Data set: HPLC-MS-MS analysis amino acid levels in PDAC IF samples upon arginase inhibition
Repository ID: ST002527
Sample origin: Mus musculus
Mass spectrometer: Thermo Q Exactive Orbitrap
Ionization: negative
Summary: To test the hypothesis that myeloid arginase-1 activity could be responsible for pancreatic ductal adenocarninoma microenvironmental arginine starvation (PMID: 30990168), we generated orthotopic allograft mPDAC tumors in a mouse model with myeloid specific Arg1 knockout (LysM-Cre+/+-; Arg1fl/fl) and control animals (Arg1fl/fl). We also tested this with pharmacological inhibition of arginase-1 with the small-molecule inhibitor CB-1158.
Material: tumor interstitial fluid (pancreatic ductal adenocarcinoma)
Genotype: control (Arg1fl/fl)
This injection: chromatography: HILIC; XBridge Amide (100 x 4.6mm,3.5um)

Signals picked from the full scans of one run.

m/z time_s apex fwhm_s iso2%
195.8109 440 1.0e6 10 -
199.8050 440 8.7e5 10 -
162.9571 441 1.5e6 13 -
89.0477 443 6.0e6 8 -
89.1129 443 3.3e6 7 -
89.0145 443 2.7e6 14 -
88.9358 443 2.1e6 8 -
115.0207 443 1.2e6 11 -
89.0026 444 4.4e6 7 33
89.0346 444 3.0e6 5 -
253.0928 444 1.6e6 10 -
89.4175 444 1.4e6 8 -
88.6339 444 1.4e6 8 -
199.0379 445 1.1e7 13 19
89.0278 445 9.9e6 14 -
241.0846 445 2.1e6 14 -
157.0118 445 1.2e6 14 -
80.9752 445 1.0e6 13 -
89.0017 447 3.3e6 13 44
89.0480 447 3.0e6 11 -
209.0667 447 2.2e6 10 -
223.0824 447 1.6e6 14 -
146.0459 447 8.2e5 10 -
160.0616 448 1.8e6 8 -
88.8496 448 8.1e5 10 -
112.9856 450 8.2e5 18 -
89.0247 452 5.1e8 13 -
130.0874 454 3.1e7 24 -
137.1046 454 2.8e7 13 -
152.9959 454 1.5e6 8 -
136.1012 454 8.0e5 13 -
142.0510 455 1.7e6 13 -
165.0193 455 1.5e6 8 -
127.0013 457 3.3e6 17 -
142.9753 457 1.4e6 26 -
256.0594 459 3.9e6 10 31
258.0748 459 1.9e6 10 30
154.0577 461 2.2e7 11 -
148.0439 461 1.7e7 11 4
131.0350 461 1.5e6 11 -
89.0021 461 1.1e6 7 -
156.0534 461 8.1e5 11 -
153.0543 461 7.9e5 11 -
75.0089 462 1.1e7 6 1
187.0380 462 2.5e6 11 33
173.0263 464 9.1e5 9 -
103.0400 465 3.7e6 23 -
89.0247 467 2.5e8 8 -
75.0089 467 1.0e7 11 1
146.0460 467 9.8e6 10 -
151.0612 467 3.0e6 13 -
176.0930 467 1.3e6 10 -
141.0170 468 1.2e7 20 1
156.9909 468 6.2e6 20 -
320.0626 468 1.1e6 10 -
302.0519 468 9.0e5 8 -
128.0354 469 4.8e7 11 1
90.0278 469 1.1e7 23 -
134.0492 469 1.4e6 10 -
217.0030 469 1.3e6 23 -
190.0939 474 9.8e6 10 -
180.0667 474 7.2e6 10 -
222.1347 474 2.2e6 9 -
146.0823 474 1.4e6 10 -
121.0822 475 8.1e5 13 -
89.0472 475 7.9e5 7 -
116.0717 477 5.4e7 13 -
122.0856 477 2.4e7 13 -
123.9707 479 1.1e6 8 -
105.0193 481 7.1e6 11 -
90.0280 481 5.6e6 6 -
287.0521 481 9.0e5 8 -
124.0074 482 4.1e8 13 5
249.0220 482 3.0e7 10 8
125.0106 482 8.9e6 13 -
125.0067 482 2.7e6 10 -
79.9573 482 1.9e6 10 -
125.0044 482 1.2e6 10 -
271.0038 482 8.3e5 16 -
165.0194 484 1.5e6 16 -
286.9779 484 1.1e6 16 -
300.0395 485 1.9e6 10 6
306.0865 485 9.2e5 11 -
316.0346 485 8.9e5 11 -
135.0300 486 3.4e7 11 1
311.0621 486 1.2e6 7 -
121.0295 486 8.3e5 98 -
175.0249 488 7.3e7 11 1
130.0874 488 9.0e6 44 -
117.0194 488 3.0e6 7 -
75.0089 488 1.6e6 20 -
114.0561 489 4.2e7 11 -
120.0699 489 1.2e7 11 -
60.0171 489 2.9e6 9 -
142.9986 489 2.2e6 11 -
327.0571 489 1.1e6 10 -
181.0719 491 1.1e7 11 1
226.9964 491 9.4e6 11 31
245.0431 491 4.6e6 10 2
85.0299 491 4.4e6 6 -
173.0093 491 2.7e6 11 18
208.9859 491 2.3e6 9 33
99.0086 491 1.8e6 11 -
111.0088 491 1.0e6 19 -
217.0483 492 3.9e6 13 32
131.0350 492 2.8e6 16 -
304.0709 492 1.4e6 11 -
89.0247 495 1.3e8 9 -
215.0329 496 4.3e7 10 32
167.0211 496 2.9e7 9 1
129.0194 496 2.8e7 13 1
161.0456 496 1.7e7 11 1
85.0299 496 6.1e6 11 -
71.0139 496 5.3e6 9 -
269.0877 496 3.7e6 11 -
125.0179 496 3.7e6 13 -
145.0143 496 3.6e6 9 -
228.0812 496 1.7e6 10 6
149.0455 496 1.2e6 14 -
335.0496 496 8.5e5 9 -
209.0303 496 8.1e5 13 -
179.0562 498 4.7e7 13 1
239.0772 498 1.1e7 13 -
101.0243 498 1.0e7 13 1
191.0198 498 9.5e6 16 1
119.0350 498 9.3e6 16 1
113.0245 498 5.9e6 13 -
143.0350 498 4.5e6 11 -
165.0405 498 3.3e6 11 -
225.0616 498 1.4e6 11 -
61.9882 498 1.0e6 40 -
367.1055 498 8.7e5 9 -
60.0171 499 3.1e6 13 -
295.0671 499 2.1e6 7 -
89.0220 499 8.1e5 17 -
115.0037 501 7.9e6 9 -
188.0565 501 1.0e6 10 -
73.0296 502 7.8e6 6 -
137.1045 502 3.4e6 47 -
60.0171 502 3.1e6 4 -
89.0247 504 1.2e8 23 -
88.0407 505 4.1e6 6 -
195.0511 506 7.2e7 17 1
141.0170 506 1.0e7 37 -
155.0018 506 1.7e6 60 -
103.0036 506 1.1e6 17 -
117.0193 508 1.6e8 14 1
99.0087 508 2.6e6 10 -
92.0476 509 4.4e6 4 -
60.0171 509 3.1e6 4 -
75.0089 509 8.7e5 44 -
73.0296 511 1.1e7 13 -
108.0125 511 2.3e6 11 4
117.0159 511 9.2e5 8 -
147.0300 512 3.0e7 10 1
174.0409 512 9.8e6 11 1
60.0171 512 2.8e6 7 -
89.0438 512 2.6e6 13 -
92.0476 513 7.1e6 13 -
130.0511 513 6.2e6 13 -
220.1190 513 1.8e6 11 -
146.0823 513 7.9e5 11 -
88.0407 515 8.8e7 11 -
130.0623 515 2.4e7 10 2
124.0074 516 3.2e6 7 -
118.0510 519 3.0e7 14 1
123.0615 519 1.5e7 14 -
74.0249 519 4.5e6 7 -
387.1654 519 2.5e6 9 -
173.0092 521 1.5e7 10 1
242.0799 521 6.3e6 13 1
292.0723 521 1.6e6 13 -
375.1542 521 1.1e6 10 -
111.0088 521 9.5e5 13 -
89.0247 522 8.0e7 6 -
316.1170 522 3.2e7 13 2
60.0171 522 3.1e6 4 -
102.0560 522 2.4e6 6 -
85.0299 522 1.7e6 10 -
302.1012 522 1.5e6 13 -
132.9729 522 8.8e5 18 -
133.0143 523 2.8e8 20 1
74.0249 523 1.3e7 6 -
130.0875 523 4.7e6 54 -
71.0139 523 2.0e6 24 -
87.0090 523 1.1e6 16 -
72.9932 523 8.5e5 14 -
324.0940 523 8.0e5 11 -
89.0247 525 8.3e7 11 -
115.0037 525 1.5e7 21 1
403.1492 525 1.0e7 9 2
65.0145 525 1.2e6 46 -
146.0459 526 2.0e8 11 1
128.0355 526 2.8e7 13 -
74.0248 526 2.3e7 6 -
152.0597 526 1.1e7 11 -
102.0560 526 3.4e6 7 -
77.0287 526 2.5e6 7 -
124.0074 526 2.1e6 7 -
133.0101 526 1.3e6 17 -
133.0555 528 9.1e5 7 -
74.0249 529 3.3e7 9 -
283.2642 529 1.4e6 174 -
402.1652 529 1.0e6 9 -
389.1333 529 8.2e5 7 -
89.0247 531 8.1e7 24 -
193.0353 531 9.0e5 10 -
74.0249 532 2.9e7 6 -
160.0616 532 4.5e6 10 -
112.0517 532 3.6e6 33 -
255.2329 532 9.7e5 182 -
132.0304 533 8.4e7 11 1
145.0619 533 6.3e7 11 1
214.0487 533 3.1e7 13 1
137.0407 533 1.2e7 11 -
127.0514 533 8.0e6 11 -
258.0382 533 1.0e6 10 -
109.0407 533 9.5e5 11 -
346.0561 535 1.7e6 11 -
108.0423 535 1.5e6 4 -
104.0353 538 1.3e7 6 -
154.0623 539 1.3e7 6 -
171.0065 539 1.1e7 11 1
168.9909 539 1.3e6 11 -
96.9695 539 8.5e5 13 -
179.1053 541 3.8e7 10 1
136.0994 541 1.8e7 10 -
131.0463 541 1.4e7 9 -
108.0424 541 1.0e7 10 -
174.0885 541 4.6e6 9 -
119.0350 541 3.3e6 33 -
113.0357 541 1.0e6 9 -
162.0702 541 9.7e5 7 -
359.2179 541 8.1e5 6 -
163.0735 542 2.3e7 7 -
88.0407 542 8.9e6 10 -
90.0278 542 2.6e6 6 -
131.0826 542 2.1e6 9 -
178.1020 542 1.0e6 10 -
65.0145 544 1.1e6 21 -
277.0822 545 2.4e6 11 7
202.0124 545 1.5e6 10 6
179.0384 545 1.1e6 11 4
119.0170 545 1.0e6 10 -
60.0171 548 3.0e6 9 -
90.0278 548 2.3e6 16 -
401.1305 548 1.9e6 16 3
161.0455 548 1.6e6 17 -
61.0180 549 1.9e6 24 -
341.1093 549 1.9e6 14 3
156.9838 549 1.0e6 10 -
60.0171 551 3.4e6 36 -
89.0247 552 5.0e7 9 -
132.9465 552 1.9e6 17 35
187.0015 554 2.6e6 19 7
142.9753 555 7.4e6 17 7
338.9296 555 9.1e5 11 26
156.9909 556 2.2e8 19 7
352.9453 556 1.6e7 13 19
254.9679 556 1.3e7 14 13
450.9223 556 6.8e6 11 28
127.0013 556 1.8e6 4 -
96.9600 556 9.6e5 11 -
114.0561 559 2.2e6 20 -
336.9712 561 1.4e7 11 12
434.9484 561 6.2e6 9 19
60.0171 561 3.8e6 13 2
238.9940 563 1.6e7 14 6
60.0172 563 3.5e6 7 -
141.0108 563 3.4e6 10 -
418.9744 565 1.1e7 10 14
306.9815 565 9.7e5 20 8
320.9973 566 2.9e7 20 6
403.0005 566 1.8e7 24 7
88.0407 566 3.3e6 8 -
141.0112 566 3.3e6 13 -
141.0095 566 1.1e6 16 -
388.9848 566 9.1e5 20 -
89.0248 568 2.5e7 10 -
239.0772 568 7.8e6 14 2
116.9725 568 3.1e6 10 -
179.0562 569 5.3e6 14 -
141.0170 571 5.1e8 13 -
485.0033 572 9.4e6 27 7
118.9696 572 9.5e5 63 -
89.0246 573 2.2e7 13 -
171.0276 573 4.0e6 58 -
141.0260 573 8.3e5 57 -
141.0114 575 3.8e6 16 -
88.0406 576 2.6e6 18 -
141.0625 576 1.5e6 21 -
140.9703 578 1.2e6 6 -
223.0200 579 8.5e7 50 -
305.0232 579 7.9e7 44 2
387.0265 579 4.8e7 42 2
142.0202 579 2.5e7 60 -
469.0294 579 1.8e7 40 3
127.0014 579 1.6e7 44 -
291.0074 579 2.7e6 45 2
209.0043 579 2.2e6 47 -
140.9986 579 1.1e6 7 -
455.0139 579 9.6e5 40 -
141.0604 579 9.1e5 23 -
373.0109 581 1.7e6 41 -
141.0115 582 4.0e6 48 -
141.0634 585 1.4e6 17 -
140.9731 585 1.3e6 10 -
141.0123 586 3.4e6 10 -
60.0172 586 3.3e6 9 -
140.9717 588 1.7e6 40 -
225.0240 588 8.7e5 51 -
141.0216 589 2.4e6 54 -
141.0244 589 1.5e6 58 -
141.1929 591 9.5e5 16 -
141.0350 593 1.0e6 13 -
140.9964 593 9.7e5 13 -
141.0124 595 3.6e6 30 -
89.0247 600 2.1e7 19 -
88.0406 600 2.1e6 16 -
116.9725 602 3.2e6 35 -
345.0159 602 8.1e5 45 -
141.0637 603 1.1e6 11 -
127.0014 606 1.0e7 17 -
140.0121 606 2.0e6 16 -
140.9719 606 1.3e6 10 -
417.3226 606 1.0e6 122 -
222.0149 609 1.1e6 37 -
263.0124 609 8.0e5 45 -
60.0171 612 3.7e6 10 -
89.0247 615 2.3e7 16 -
178.9728 615 1.1e6 57 -
60.0171 617 4.0e6 23 -
88.0407 617 2.5e6 29 -
96.9695 617 1.7e6 41 -
61.0180 619 2.2e6 30 -
89.0247 620 2.5e7 12 -
119.0170 623 4.0e6 9 5
179.0382 623 3.6e6 9 3
221.0307 623 1.4e6 6 -
96.9695 628 2.5e6 10 -
195.0510 628 1.6e6 36 -
140.0120 629 3.9e6 56 -
61.9883 629 1.7e6 16 -
89.0247 631 2.8e7 11 -
65.0145 634 1.3e6 103 -
116.0717 637 2.1e6 28 -
89.0247 638 2.7e7 7 -
112.0517 638 8.9e5 28 -
60.0171 644 2.8e6 22 -
61.0180 644 2.0e6 45 -
96.9695 645 3.3e6 18 -
88.0407 645 2.2e6 8 -
133.0143 647 9.6e6 104 1
242.0799 647 3.8e6 55 1
89.0247 650 2.7e7 13 -
168.0432 654 1.9e6 55 -
130.0874 656 2.9e6 99 -
89.0247 657 2.7e7 13 -
96.9695 657 3.4e6 6 -
155.0018 657 2.3e6 65 -
61.9883 662 2.2e6 9 -
60.0171 663 2.5e6 12 -
116.0717 666 2.1e6 15 -
128.0354 666 1.2e6 52 -
90.0279 666 9.6e5 9 -
96.9696 668 2.9e6 9 -
112.0517 668 8.2e5 10 -
89.0247 672 2.8e7 20 -
60.0171 675 2.3e6 11 -
88.0407 675 2.2e6 9 -
61.9883 675 1.9e6 12 -
96.9696 677 2.7e6 11 -
90.0279 677 9.0e5 8 -
88.0407 681 2.1e6 6 -
61.9883 683 2.2e6 11 -
128.0354 683 1.2e6 21 -
98.9718 690 8.1e5 17 -
96.9696 692 2.5e6 8 -
88.0407 692 2.0e6 12 -
98.9719 695 8.0e5 5 -
88.0407 698 1.9e6 5 -
128.0354 700 1.2e6 9 -
89.0247 701 2.6e7 21 -
191.0198 701 1.3e6 64 -
96.9696 702 2.6e6 9 25
88.0407 702 1.9e6 7 -
138.0935 704 4.4e7 9 -
137.0903 704 1.5e6 9 -
60.0171 708 2.4e6 6 -
138.0935 710 5.1e7 7 -
131.0827 710 4.5e6 28 -
89.0247 711 2.6e7 6 -
145.0982 711 4.0e6 6 -
137.0903 711 1.9e6 7 -
60.0171 714 2.7e6 47 -
88.0407 714 1.9e6 10 -
89.0247 717 2.6e7 7 -
128.0354 717 1.2e6 7 -
141.0169 719 8.1e6 7 -
61.9883 719 2.1e6 15 -
